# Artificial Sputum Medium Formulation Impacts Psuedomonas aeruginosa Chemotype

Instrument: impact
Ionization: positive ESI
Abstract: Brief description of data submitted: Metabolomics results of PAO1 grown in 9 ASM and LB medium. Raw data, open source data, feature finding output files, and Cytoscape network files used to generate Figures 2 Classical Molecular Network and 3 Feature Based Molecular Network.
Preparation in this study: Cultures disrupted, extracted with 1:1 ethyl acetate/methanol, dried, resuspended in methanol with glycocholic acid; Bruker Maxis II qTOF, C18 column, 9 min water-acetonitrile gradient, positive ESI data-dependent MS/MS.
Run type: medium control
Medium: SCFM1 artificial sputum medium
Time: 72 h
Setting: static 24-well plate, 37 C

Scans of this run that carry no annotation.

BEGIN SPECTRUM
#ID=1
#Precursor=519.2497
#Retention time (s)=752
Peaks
107.966 <3>
130.157 <2>
155.098 <2>
217.085 <1>
232.056 <2>
235.087 <2>
258.271 <2>
261.122 <1>
262.977 <1>
285.126 <1>
293.132 <2>
301.140 <1>
303.226 <1>
305.208 <2>
321.159 <2>
324.117 <2>
370.782 <1>
394.092 <1>
420.236 <2>
440.958 <2>
449.262 <2>
473.382 <1>
477.213 <2>
489.308 <2>
517.218 <2>
517.358 <4>
517.442 <2>
519.249 <100>
END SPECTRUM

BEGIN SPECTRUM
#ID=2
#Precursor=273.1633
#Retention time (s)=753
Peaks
74.097 <8>
109.894 <6>
144.989 <11>
145.996 <5>
153.086 <5>
193.040 <5>
199.091 <5>
215.256 <5>
232.001 <6>
232.057 <78>
234.049 <5>
273.163 <100>
END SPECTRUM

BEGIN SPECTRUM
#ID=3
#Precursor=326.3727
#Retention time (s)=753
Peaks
67.054 <1>
80.947 <1>
99.117 <1>
104.989 <1>
132.092 <1>
139.009 <1>
158.963 <1>
162.992 <1>
163.032 <1>
171.094 <1>
175.106 <1>
184.205 <4>
186.218 <24>
187.224 <3>
188.226 <1>
194.078 <1>
232.061 <1>
239.020 <1>
243.158 <2>
268.261 <1>
271.088 <1>
319.800 <1>
326.372 <100>
END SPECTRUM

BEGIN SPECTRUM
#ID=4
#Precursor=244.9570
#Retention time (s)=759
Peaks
80.948 <88>
82.946 <15>
104.993 <100>
124.090 <4>
160.089 <6>
162.053 <12>
162.959 <4>
163.003 <8>
167.107 <4>
184.892 <5>
185.893 <4>
212.128 <5>
END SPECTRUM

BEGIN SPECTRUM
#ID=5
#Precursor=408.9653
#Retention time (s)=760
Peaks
80.949 <15>
82.947 <4>
104.993 <100>
105.998 <3>
106.998 <2>
162.052 <12>
162.952 <9>
163.036 <6>
176.067 <6>
186.997 <74>
188.002 <3>
244.958 <23>
246.953 <4>
269.002 <9>
END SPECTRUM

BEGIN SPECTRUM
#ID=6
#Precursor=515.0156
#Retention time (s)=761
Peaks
104.993 <52>
105.997 <2>
186.998 <100>
188.002 <4>
269.003 <45>
270.005 <3>
END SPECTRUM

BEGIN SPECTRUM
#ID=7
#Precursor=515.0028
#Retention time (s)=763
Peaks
104.991 <56>
186.993 <100>
187.997 <5>
268.996 <49>
269.998 <3>
END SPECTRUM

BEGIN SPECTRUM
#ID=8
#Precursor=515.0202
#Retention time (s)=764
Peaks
104.994 <59>
186.999 <100>
188.004 <4>
269.005 <44>
270.009 <2>
END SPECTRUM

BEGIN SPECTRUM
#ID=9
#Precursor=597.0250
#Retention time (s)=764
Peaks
104.994 <41>
187.000 <100>
188.002 <7>
210.054 <2>
269.005 <94>
270.009 <7>
351.008 <2>
433.017 <3>
END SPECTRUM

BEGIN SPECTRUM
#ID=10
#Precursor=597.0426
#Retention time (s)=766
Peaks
104.998 <38>
187.005 <100>
188.008 <5>
228.994 <2>
269.013 <81>
270.016 <7>
519.288 <2>
END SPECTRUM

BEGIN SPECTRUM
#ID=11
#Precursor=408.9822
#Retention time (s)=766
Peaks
80.952 <13>
82.948 <5>
98.103 <2>
104.998 <100>
137.067 <3>
140.073 <2>
162.059 <25>
162.957 <6>
163.044 <4>
163.061 <8>
164.037 <14>
164.935 <4>
165.066 <2>
172.042 <2>
173.095 <2>
187.005 <56>
210.062 <3>
232.075 <2>
243.116 <3>
244.069 <4>
244.968 <24>
246.968 <5>
264.286 <5>
269.015 <8>
321.964 <2>
389.245 <2>
END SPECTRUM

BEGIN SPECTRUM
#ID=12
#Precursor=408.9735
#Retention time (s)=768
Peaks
80.951 <13>
104.995 <100>
120.006 <5>
161.032 <4>
162.054 <16>
162.956 <8>
163.039 <4>
164.034 <16>
164.956 <2>
187.002 <58>
244.961 <15>
246.960 <6>
255.129 <2>
269.007 <11>
END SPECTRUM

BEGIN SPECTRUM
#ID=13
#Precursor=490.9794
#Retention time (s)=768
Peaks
80.954 <5>
82.948 <5>
104.995 <77>
120.017 <3>
134.024 <7>
161.026 <3>
162.055 <15>
162.955 <10>
163.040 <6>
163.078 <3>
164.034 <19>
164.953 <5>
167.014 <5>
184.896 <10>
187.000 <100>
188.006 <7>
244.962 <24>
246.960 <8>
251.062 <2>
269.007 <39>
270.012 <5>
307.118 <4>
311.959 <2>
363.179 <4>
403.257 <2>
END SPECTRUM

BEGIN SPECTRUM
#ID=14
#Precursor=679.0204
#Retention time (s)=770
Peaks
104.992 <13>
164.033 <3>
186.996 <46>
187.999 <2>
188.970 <3>
244.957 <5>
260.939 <2>
269.001 <100>
270.006 <4>
271.006 <4>
350.999 <5>
433.011 <9>
END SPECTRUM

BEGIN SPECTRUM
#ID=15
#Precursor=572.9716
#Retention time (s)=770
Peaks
80.950 <13>
82.950 <4>
104.993 <51>
134.018 <11>
148.042 <4>
162.055 <7>
162.953 <4>
162.998 <3>
164.031 <15>
186.997 <100>
191.084 <4>
210.053 <4>
228.985 <7>
244.957 <55>
245.965 <4>
246.031 <5>
246.953 <18>
249.009 <3>
266.895 <5>
269.001 <81>
270.004 <7>
326.952 <4>
331.022 <4>
340.077 <6>
365.114 <3>
408.957 <5>
411.250 <5>
518.616 <4>
END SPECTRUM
